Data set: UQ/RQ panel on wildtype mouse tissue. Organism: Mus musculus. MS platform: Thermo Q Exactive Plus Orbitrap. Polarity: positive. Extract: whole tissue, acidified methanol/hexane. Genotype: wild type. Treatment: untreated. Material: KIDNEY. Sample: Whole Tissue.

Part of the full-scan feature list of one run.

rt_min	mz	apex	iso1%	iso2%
0.51	822.458	9.8e4	-	-
0.51	815.538	2.4e5	-	-
0.51	876.552	5.9e4	-	-
0.51	799.530	1.2e5	-	-
0.51	600.505	1.1e5	-	-
0.51	856.581	9.0e4	-	-
0.51	850.559	6.7e4	-	-
0.51	684.191	6.5e4	-	-
0.51	885.548	1.8e5	-	-
0.51	798.526	1.2e5	-	-
0.51	828.553	6.7e4	-	-
0.51	805.554	6.1e4	-	-
0.52	784.580	2.8e5	-	-
0.52	814.660	1.8e5	-	-
0.52	813.543	1.2e5	-	-
0.52	631.555	7.8e4	-	-
0.52	808.016	7.6e4	-	-
0.52	828.543	7.1e4	-	-
0.52	839.552	6.2e4	-	-
0.52	815.698	2.5e5	-	-
0.52	890.578	1.8e5	-	-
0.52	807.504	1.4e5	-	-
0.52	824.565	1.3e5	55	48
0.52	864.576	1.1e5	-	-
0.52	886.551	1.0e5	-	-
0.52	914.571	6.2e4	-	-
0.52	820.573	5.8e4	-	-
0.52	941.476	1.3e5	-	-
0.52	769.790	1.2e5	-	-
0.52	800.028	8.0e4	-	-
0.52	792.797	7.2e4	-	-
0.52	917.572	6.6e4	-	-
0.52	768.178	1.1e5	59	-
0.52	788.006	1.0e5	-	-
0.52	872.711	7.1e4	-	-
0.52	847.034	6.7e4	41	-
0.52	884.537	6.2e4	-	-
0.52	796.018	9.0e4	-	-
0.53	859.531	1.6e5	46	-
0.53	942.479	8.3e4	-	-
0.53	784.511	1.5e5	65	-
0.53	885.633	8.7e4	-	-
0.54	615.172	1.5e5	28	-
0.54	914.622	2.1e5	57	19
0.54	992.602	7.7e4	58	44
0.55	748.310	9.4e4	-	-
0.55	806.514	7.7e4	-	-
0.55	613.159	2.4e5	28	-
0.55	663.350	6.9e4	38	-
0.55	962.596	1.8e5	53	-
0.57	859.459	7.0e4	-	-
0.58	647.459	6.0e4	-	-
0.58	858.438	1.8e5	-	-
0.58	842.473	7.8e4	-	-
0.58	860.424	7.5e4	-	-
0.59	882.434	7.1e4	-	-
0.59	860.449	6.8e4	59	-
0.60	800.030	6.5e4	-	-
0.60	884.520	6.1e4	-	-
0.61	942.480	7.5e4	71	-
0.61	788.013	9.7e4	-	-
0.61	854.570	6.1e4	-	-
0.61	822.463	9.0e4	-	-
0.61	864.591	6.9e4	-	-
0.61	883.521	6.2e4	-	-
0.61	762.562	2.9e5	-	-
0.61	779.554	7.2e4	-	-
0.63	746.495	1.0e5	-	-
0.63	643.283	8.6e4	30	-
0.63	667.283	8.5e4	-	-
0.63	603.294	6.7e4	-	-
0.63	883.523	6.4e4	-	-
0.63	621.301	1.3e5	37	-
0.63	797.535	7.1e4	-	-
0.63	822.458	1.2e5	-	-
0.63	645.302	1.1e5	43	-
0.64	801.698	6.0e4	-	-
0.64	792.790	8.5e4	-	-
0.64	813.660	1.9e5	-	-
0.64	768.929	1.1e5	45	-
0.64	753.564	9.7e4	-	-
0.64	796.020	6.7e4	-	-
0.64	705.587	6.5e4	-	-
0.64	756.560	1.2e5	-	-
0.64	746.515	8.2e4	-	-
0.64	918.537	6.0e4	-	-
0.64	765.526	2.1e5	-	-
0.64	818.578	1.8e5	-	-
0.64	814.643	1.4e5	-	-
0.64	739.551	1.4e5	-	-
0.64	859.539	1.2e5	-	-
0.64	781.563	1.1e5	-	-
0.64	856.572	1.0e5	-	-
0.64	785.509	8.9e4	-	-
0.64	792.857	8.5e4	52	-
0.64	854.571	7.4e4	-	-
0.64	805.543	6.0e4	-	-
0.65	853.501	6.5e4	-	-
0.65	804.558	1.3e5	-	-
0.65	768.177	1.1e5	-	-
0.65	960.529	7.9e4	-	-
0.65	861.546	5.8e4	-	-
0.65	700.527	2.6e5	46	-
0.65	755.544	1.8e5	-	-
0.65	704.584	1.7e5	-	-
0.65	844.461	1.1e5	-	-
0.65	702.540	9.5e4	-	-
0.65	779.565	7.6e4	-	-
0.65	784.578	2.5e5	-	-
0.65	769.329	1.2e5	-	-
0.65	816.696	1.0e5	31	-
0.65	792.246	8.0e4	-	-
0.65	880.584	7.4e4	-	-
0.65	883.538	7.2e4	-	-
0.65	864.578	6.8e4	-	-
0.66	906.609	2.7e5	-	-
0.66	835.611	2.1e5	-	-
0.66	717.527	1.6e5	-	-
0.66	907.590	1.1e5	-	-
0.66	833.430	1.0e5	-	-
0.66	769.011	6.1e4	-	-
0.66	848.554	2.1e5	-	-
0.66	930.612	8.0e4	-	-
0.66	730.548	7.9e4	-	-
0.66	769.179	6.2e4	-	-
0.66	780.557	2.3e5	-	-
0.66	971.219	6.2e4	-	-
0.66	872.717	6.0e4	-	-
0.66	961.534	5.9e4	-	-
0.66	738.543	2.8e5	-	-
0.66	772.551	2.5e5	-	-
0.66	778.562	2.0e5	-	-
0.66	800.533	1.8e5	-	-
0.66	827.566	1.3e5	-	-
0.66	868.475	1.2e5	-	-
0.66	785.583	1.0e5	-	-
0.66	945.556	6.8e4	-	-
0.66	950.523	6.8e4	-	-
0.66	616.460	6.1e4	-	-
0.66	849.563	1.2e5	-	-
0.66	886.561	1.0e5	-	-
0.66	872.549	6.9e4	-	-
0.67	769.263	1.3e5	-	-
0.67	944.563	9.4e4	-	-
0.67	819.577	9.3e4	-	-
0.67	779.548	6.3e4	-	-
0.67	693.525	7.7e4	-	-
0.67	854.581	6.7e4	-	-
0.67	801.540	6.0e4	51	-
0.67	856.584	9.4e4	-	-
0.67	902.589	8.2e4	-	-
0.68	779.560	6.0e4	-	-
0.68	850.571	2.4e5	-	-
0.68	833.594	1.2e5	-	-
0.68	851.563	1.1e5	-	-
0.68	899.624	9.3e4	-	-
0.69	796.528	2.5e5	-	-
0.69	784.505	1.3e5	-	-
0.69	832.570	2.1e5	-	-
0.69	884.531	7.6e4	-	-
0.69	900.595	7.5e4	-	-
0.69	876.573	2.8e5	49	27
0.70	762.495	1.9e5	-	-
0.70	858.518	1.6e5	-	-
0.70	907.529	1.5e5	-	-
0.70	797.523	1.4e5	-	-
0.70	773.524	1.2e5	-	-
0.70	944.574	8.3e4	-	-
0.70	840.537	7.2e4	-	-
0.70	746.501	2.1e5	53	-
0.70	838.515	2.0e5	30	-
0.70	870.462	1.8e5	51	55
0.70	955.540	1.3e5	-	-
0.70	638.245	1.1e5	-	-
0.70	820.520	1.0e5	52	-
0.70	942.471	9.0e4	55	-
0.70	722.509	7.2e4	61	-
0.70	601.336	2.2e5	33	-
0.70	885.545	2.1e5	-	-
0.70	645.299	2.0e5	30	9
0.70	650.853	9.7e4	-	-
0.70	634.877	7.3e4	-	-
0.70	614.245	6.5e4	49	-
0.70	918.553	6.4e4	-	-
0.70	940.463	6.0e4	-	-
0.70	788.501	1.8e5	65	-
0.70	883.528	1.2e5	-	-
0.70	713.281	6.1e4	-	-
0.71	938.445	1.0e5	-	-
0.71	999.520	9.1e4	-	-
0.71	958.439	8.1e4	-	-
0.71	878.486	6.7e4	-	-
0.71	989.472	6.7e4	72	-
0.71	902.809	6.5e4	-	-
0.71	972.494	1.7e5	55	-
0.71	661.273	9.5e4	28	22
0.71	666.826	9.9e4	-	-
0.71	894.467	6.9e4	59	-
0.71	860.519	6.5e4	-	-
0.71	734.808	5.8e4	-	-
